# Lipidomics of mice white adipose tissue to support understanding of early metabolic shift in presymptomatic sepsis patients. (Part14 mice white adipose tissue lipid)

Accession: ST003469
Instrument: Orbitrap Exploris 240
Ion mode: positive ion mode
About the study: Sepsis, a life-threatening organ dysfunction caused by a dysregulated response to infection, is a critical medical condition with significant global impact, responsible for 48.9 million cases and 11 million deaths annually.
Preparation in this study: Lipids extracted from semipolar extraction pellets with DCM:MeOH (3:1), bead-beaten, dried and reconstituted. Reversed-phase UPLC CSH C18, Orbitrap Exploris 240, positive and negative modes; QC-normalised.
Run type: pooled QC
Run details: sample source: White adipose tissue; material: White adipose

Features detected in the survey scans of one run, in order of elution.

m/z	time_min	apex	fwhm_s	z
790.614	10.24	1.7e6	10	1
992.185	10.24	1.6e6	10	1
859.691	10.24	1.2e6	8	-
1000.258	10.24	1.1e6	8	-
818.605	10.24	5.8e5	8	1
794.607	10.25	2.1e6	9	-
1010.252	10.25	9.6e5	10	-
844.653	10.25	7.8e5	7	1
875.182	10.25	7.2e5	9	1
824.557	10.26	2.5e6	8	1
412.777	10.26	8.0e5	8	2
876.570	10.26	6.6e5	8	-
688.526	10.27	1.1e6	10	1
806.078	10.27	6.1e5	9	-
1255.186	10.28	5.7e5	38	-
1399.073	10.30	7.3e5	5	1
663.496	10.32	2.4e6	7	1
658.541	10.33	5.2e6	8	1
679.471	10.33	1.5e6	7	-
1066.134	10.33	9.0e5	7	1
1065.132	10.33	7.0e5	10	-
728.230	10.34	5.9e6	9	-
740.519	10.34	6.3e5	10	-
729.230	10.36	4.5e6	8	1
1203.972	10.36	4.1e6	6	1
650.572	10.36	2.7e6	7	1
1086.250	10.36	2.6e6	9	1
573.488	10.36	2.3e6	8	1
591.499	10.36	2.2e6	7	1
311.258	10.36	9.5e5	8	-
636.556	10.37	8.2e6	5	1
337.274	10.37	1.2e6	7	-
709.515	10.37	1.0e6	10	1
1071.217	10.37	9.7e5	7	-
686.572	10.37	9.7e5	7	1
722.529	10.38	7.8e5	19	-
1070.219	10.38	7.4e5	11	-
634.540	10.38	5.7e5	3	1
1149.307	10.41	8.3e5	6	1
1104.171	10.42	6.9e6	10	-
1133.201	10.42	1.4e6	7	1
654.510	10.42	1.3e6	6	-
969.302	10.42	9.8e5	6	1
781.249	10.42	6.4e5	5	-
802.285	10.43	3.6e6	7	1
760.238	10.43	2.8e6	14	1
928.249	10.43	2.6e6	8	-
955.283	10.43	1.6e6	6	1
954.280	10.43	1.5e6	7	-
1160.232	10.44	4.7e6	8	1
855.149	10.44	4.2e6	7	-
857.148	10.44	3.0e6	5	-
746.260	10.44	1.8e6	7	-
893.212	10.44	1.1e6	5	-
1045.316	10.44	1.0e6	2	-
763.237	10.44	8.4e5	6	1
1148.218	10.44	7.7e5	5	-
876.267	10.45	4.6e6	7	1
744.261	10.45	3.6e6	7	-
891.283	10.45	1.9e6	5	-
890.283	10.45	1.8e6	6	-
892.213	10.46	9.5e5	6	-
983.316	10.47	3.6e6	6	1
269.978	10.47	1.1e6	3	-
867.248	10.47	1.1e6	5	-
238.099	10.47	1.1e6	42	-
820.192	10.48	7.9e6	8	1
856.150	10.48	2.9e6	10	-
860.236	10.48	2.6e6	8	-
745.262	10.48	2.0e6	10	-
840.171	10.48	1.5e6	7	-
929.251	10.49	1.6e6	10	-
1031.318	10.51	7.0e6	16	-
1012.305	10.51	3.2e6	13	1
861.237	10.52	2.3e6	6	-
1051.299	10.52	2.1e6	4	-
718.575	10.52	2.0e6	14	-
373.099	10.52	1.4e6	5	-
1060.348	10.53	5.9e6	10	-
249.577	10.53	3.4e6	12	-
983.267	10.53	2.9e6	9	-
446.121	10.53	2.2e6	10	-
250.325	10.53	1.7e6	13	-
1025.301	10.54	5.4e6	12	-
203.081	10.54	4.2e6	11	-
429.089	10.54	3.9e6	10	-
360.029	10.54	3.2e6	12	-
1014.305	10.54	2.7e6	12	-
1024.304	10.54	2.1e6	11	-
249.568	10.54	2.0e6	14	-
839.173	10.54	1.8e6	8	-
1001.397	10.55	4.9e6	12	-
1000.501	10.55	2.5e6	9	-
281.051	10.55	2.3e6	10	-
1050.302	10.55	2.2e6	6	-
227.022	10.55	2.0e6	11	-
223.064	10.55	1.8e6	16	-
1039.316	10.56	5.2e6	14	-
445.120	10.56	3.7e6	12	-
999.077	10.56	2.8e6	8	-
1007.235	10.56	2.6e6	6	-
361.026	10.56	2.1e6	14	-
703.214	10.56	2.0e6	124	-
1061.348	10.56	1.6e6	8	-
371.101	10.57	5.6e6	14	1
999.465	10.57	5.1e6	11	1
308.026	10.57	3.3e6	10	-
225.043	10.57	3.2e6	12	-
249.826	10.57	2.5e6	12	-
341.018	10.57	2.1e6	9	-
430.089	10.57	2.1e6	11	-
344.976	10.57	1.9e6	11	-
227.449	10.57	1.8e6	13	-
447.118	10.57	1.8e6	8	-
283.031	10.57	1.5e6	12	-
250.318	10.57	1.1e6	14	-
250.076	10.58	2.6e6	12	-
415.037	10.58	2.6e6	8	-
503.107	10.58	2.2e6	10	-
248.059	10.58	1.6e6	8	-
268.978	10.59	6.7e6	13	-
285.010	10.59	5.7e6	12	-
1032.316	10.59	3.5e6	12	-
665.460	10.60	2.4e6	10	-
266.999	10.60	1.9e6	6	-
1015.303	10.60	1.4e6	7	-
774.601	10.61	4.7e6	14	-
1054.425	10.62	1.4e6	4	-
722.528	10.64	5.5e6	8	-
764.574	10.64	4.8e6	10	1
1033.312	10.64	1.3e6	5	-
614.483	10.64	1.1e6	5	-
706.496	10.64	1.1e6	5	-
750.559	10.65	3.3e6	7	1
775.604	10.65	2.3e6	14	-
744.553	10.66	5.2e6	10	1
819.279	10.66	2.0e6	18	-
760.586	10.66	1.7e6	28	-
1398.991	10.66	1.5e6	6	1
685.435	10.67	2.6e6	8	-
710.518	10.67	1.5e6	5	-
701.410	10.67	1.5e6	7	-
1104.262	10.67	1.1e6	8	-
766.579	10.67	1.1e6	5	-
929.253	10.67	1.0e6	9	-
227.453	10.67	7.2e5	5	-
723.532	10.68	2.8e6	8	-
670.241	10.68	1.0e6	13	-
810.600	10.68	8.1e5	5	-
954.280	10.69	7.2e5	5	-
1161.233	10.69	7.1e5	6	-
297.082	10.70	8.9e5	149	-
1010.252	10.70	6.0e5	9	-
926.268	10.71	3.2e6	54	-
818.279	10.71	2.0e6	31	-
796.621	10.71	1.8e6	11	1
794.569	10.71	1.8e6	7	1
777.233	10.71	1.8e6	31	-
761.589	10.71	7.4e5	9	-
951.200	10.72	1.1e6	11	-
554.176	10.73	1.3e6	122	1
684.204	10.73	1.0e6	9	1
1045.285	10.73	6.6e5	12	1
1017.262	10.73	6.1e5	10	-
776.234	10.74	2.1e6	23	-
629.196	10.74	1.1e6	149	-
949.199	10.76	1.3e6	10	1
704.212	10.76	1.2e6	119	-
1198.218	10.76	6.3e5	14	-
937.307	10.76	6.0e5	9	-
1042.296	10.77	2.3e6	8	-
1044.290	10.77	1.3e6	9	-
1012.261	10.78	3.9e6	10	1
936.306	10.80	6.7e5	10	-
1040.305	10.81	2.3e6	8	-
1043.291	10.81	1.7e6	9	-
541.538	10.81	6.8e5	10	-
880.245	10.82	9.9e5	9	-
594.509	10.82	7.2e5	16	1
540.535	10.85	1.6e6	11	-
744.591	10.86	5.3e6	14	1
1040.331	10.92	1.7e6	19	-
1043.332	10.92	8.2e5	17	-
938.249	10.92	6.4e5	7	-
862.252	10.93	3.1e6	12	1
629.454	10.95	9.4e5	12	1
788.607	10.95	9.3e5	22	1
1044.317	10.95	6.8e5	13	-
1121.221	10.95	6.2e5	5	-
608.525	10.96	7.3e6	9	-
911.218	10.96	2.4e6	8	1
613.481	10.96	2.0e6	10	1
1041.333	10.96	1.7e6	18	1
876.266	10.96	1.1e6	9	1
722.597	10.96	8.8e5	10	-
238.099	10.96	8.4e5	150	1
610.531	10.96	8.2e5	8	-
1109.169	10.96	7.4e5	13	-
1119.221	10.96	6.4e5	12	-
857.147	10.96	6.1e5	11	1
1251.284	10.96	6.1e5	37	-
824.616	10.96	6.0e5	12	-
641.503	10.97	6.2e6	11	-
817.193	10.97	1.9e6	9	1
658.475	10.97	1.4e6	12	-
894.187	10.97	6.1e5	26	-
1229.987	10.98	7.9e5	8	1
1312.251	10.98	6.8e5	24	-
337.274	10.99	4.1e6	9	1
609.529	10.99	3.1e6	9	-
910.217	10.99	2.6e6	10	-
701.466	10.99	1.4e6	10	1
1120.219	10.99	7.3e5	10	-
300.145	10.99	7.0e5	29	-
720.590	11.01	6.7e6	12	1
775.603	11.01	4.1e6	12	-
1104.171	11.01	4.0e6	12	1
836.616	11.01	2.9e6	10	-
690.603	11.01	2.4e6	10	1
1160.232	11.01	1.8e6	12	1
642.506	11.01	1.3e6	12	-
678.548	11.01	1.1e6	8	1
1257.187	11.01	6.3e5	41	-
599.503	11.02	3.5e6	9	1
798.601	11.03	6.8e5	9	1
660.556	11.04	2.1e6	9	1
794.607	11.04	1.5e6	12	-
837.620	11.04	1.4e6	11	1
776.607	11.04	1.3e6	12	1
648.555	11.04	1.3e6	9	-
1132.201	11.04	1.1e6	11	1
766.537	11.04	8.5e5	10	1
1106.259	11.04	6.4e5	24	-
1100.266	11.07	6.9e6	24	1
878.245	11.07	6.3e6	11	1
795.609	11.07	7.4e5	11	-
752.559	11.08	5.7e6	12	-
801.162	11.10	8.4e5	10	1
630.510	11.11	8.1e5	10	-
776.559	11.13	3.4e6	12	1
753.563	11.13	2.5e6	13	1
1178.189	11.14	7.9e5	10	1
774.253	11.18	5.2e6	10	1
777.246	11.19	1.2e6	7	-
968.206	11.20	6.7e6	10	1
997.237	11.21	8.6e5	10	-
996.236	11.21	8.5e5	10	-
1024.268	11.22	9.1e5	11	1
720.294	11.22	6.9e5	9	1
1086.250	11.24	2.0e6	23	1
1065.133	11.26	7.1e5	22	1
1072.235	11.27	5.0e6	22	1
747.609	11.31	1.3e6	23	1
1152.304	11.32	8.6e5	11	-
801.620	11.34	9.3e5	16	-
1148.306	11.35	1.8e6	11	1
746.606	11.38	2.7e6	23	-
630.509	11.39	1.3e6	10	1
1226.323	11.39	8.3e5	14	-
824.616	11.39	7.9e5	13	1
651.439	11.39	6.0e5	12	1
800.616	11.41	1.8e6	16	-
852.251	11.42	1.8e6	68	-
1222.325	11.42	1.5e6	13	-
776.232	11.42	1.3e6	13	-
1223.325	11.44	1.9e6	14	1
876.267	11.45	9.2e5	11	1
821.191	11.45	7.5e5	9	1
835.116	11.45	5.9e5	11	-
862.251	11.46	5.2e6	11	1
817.193	11.46	3.2e6	10	1
860.237	11.46	9.9e5	6	1
855.149	11.47	2.6e6	12	1
835.325	11.47	6.1e5	11	1
820.193	11.52	1.1e6	11	-
676.528	11.52	5.9e5	10	-
1135.255	11.53	5.9e5	10	1
1088.290	11.55	7.3e5	9	1
1087.291	11.55	6.5e5	8	-
596.525	11.57	9.3e5	10	1
1058.256	11.58	3.0e6	12	-
1060.255	11.58	2.8e6	12	1
1114.318	11.59	6.4e5	11	1
1086.291	11.62	6.4e5	8	-
1059.257	11.63	2.9e6	13	-
878.244	11.63	8.0e5	9	-
796.622	11.63	7.8e5	17	-
879.245	11.63	7.3e5	11	1
989.235	11.64	1.0e6	13	-
1040.297	11.65	6.3e5	11	1
984.237	11.66	8.0e6	13	1
1014.265	11.66	9.0e5	15	1
754.575	11.66	6.0e5	13	-
1012.265	11.68	1.0e6	15	-
1042.296	11.68	6.5e5	9	-
658.541	11.69	1.5e6	11	1
777.240	11.70	1.2e6	32	-
663.496	11.70	7.0e5	10	1
774.253	11.71	4.2e6	20	1
1105.173	11.76	1.2e6	17	1
1100.266	11.77	4.1e6	18	1
1104.174	11.77	1.1e6	19	-
1160.233	11.77	5.8e5	16	1
1162.229	11.80	6.1e5	13	-
660.556	11.81	2.1e6	11	1
801.620	11.81	2.1e6	14	-
1148.307	11.81	1.0e6	13	1
665.512	11.81	7.7e5	11	1
1072.235	11.82	4.1e6	17	1
681.482	11.82	6.5e5	13	1
1066.134	11.82	5.8e5	20	-
1118.222	11.84	8.0e5	15	1
702.544	11.85	7.4e6	13	1
800.617	11.85	4.2e6	14	-
1086.249	11.85	1.4e6	19	1
802.623	11.86	6.2e5	15	1
794.569	11.86	5.9e5	12	1
1065.134	11.88	5.7e5	21	-
960.361	11.91	1.3e6	10	1
622.541	11.94	1.3e6	13	1
770.569	11.94	1.0e6	12	-
627.496	11.94	5.6e5	13	1
684.557	11.96	1.1e6	13	1
1138.252	11.96	1.1e6	13	1
1134.255	11.98	2.4e6	13	1
1191.317	12.00	1.5e6	11	1
1190.316	12.00	1.2e6	12	-
1162.290	12.00	8.7e5	12	1
838.632	12.07	1.8e6	14	1
1076.272	12.07	1.2e6	12	-
752.559	12.08	8.2e6	13	1
1077.271	12.08	1.4e6	13	1
791.268	12.08	1.2e6	11	1
1132.330	12.08	9.9e5	13	1
728.230	12.10	1.8e6	11	1
788.269	12.11	4.4e6	11	1
785.653	12.13	9.0e5	14	-
950.201	12.15	1.1e6	11	1
728.559	12.15	1.0e6	14	1
759.638	12.17	4.0e6	13	1
1040.297	12.17	3.1e6	13	1
1026.281	12.18	3.4e6	12	1
1005.167	12.18	3.2e6	12	1
776.231	12.18	1.2e6	75	-
991.182	12.19	1.3e6	12	1
990.187	12.19	9.8e5	10	-
608.525	12.19	8.1e5	13	1
778.576	12.19	6.0e5	13	1
937.270	12.20	1.3e6	10	1
949.200	12.20	1.2e6	12	-
1011.250	12.20	1.1e6	12	-
1010.250	12.20	7.4e5	12	-
772.621	12.20	7.2e5	16	-
912.237	12.23	2.8e6	12	1
712.289	12.23	8.0e5	11	1
936.270	12.24	1.2e6	11	-
964.301	12.24	8.3e5	12	1
1100.266	12.26	5.0e6	14	-
1102.266	12.26	4.7e6	14	1
1009.165	12.26	1.5e6	15	1
1072.234	12.28	3.4e6	13	1
1070.220	12.28	6.1e5	10	1
762.601	12.29	6.3e6	15	1
1101.267	12.31	4.9e6	14	-
689.200	12.32	1.6e6	10	-
1086.249	12.32	1.4e6	12	1
1148.309	12.32	1.0e6	13	1
740.266	12.34	3.2e6	10	1
1199.220	12.34	6.1e5	14	1
1136.253	12.35	6.3e6	12	1
610.221	12.35	3.8e6	12	1
743.264	12.35	7.8e5	11	-
1134.254	12.36	5.8e6	12	-
1162.285	12.37	1.5e6	12	1
1135.254	12.39	6.2e6	12	-
1190.316	12.39	2.1e6	14	1
622.221	12.39	7.5e5	11	1
834.259	12.46	2.7e6	16	1
702.568	12.50	1.0e6	10	1
837.256	12.51	1.0e6	14	-
1011.327	12.54	1.8e6	11	-
671.264	12.55	1.7e6	10	1
589.480	12.56	2.6e6	12	1
938.285	12.57	3.4e6	12	-
584.525	12.57	2.7e6	12	1
1012.325	12.57	1.5e6	11	1
1010.327	12.58	1.6e6	11	-
300.062	12.58	6.1e5	9	-
670.263	12.59	4.2e6	10	-
939.285	12.59	3.4e6	11	1
605.453	12.59	1.4e6	10	1
953.359	12.59	1.4e6	12	-
942.285	12.59	1.0e6	10	-
1066.136	12.60	6.3e5	11	1
1027.173	12.60	5.8e5	8	-
934.347	12.61	5.1e6	12	1
811.669	12.61	4.8e6	14	-
933.324	12.61	1.8e6	10	-
915.230	12.61	1.7e6	13	1
268.978	12.61	1.5e6	12	-
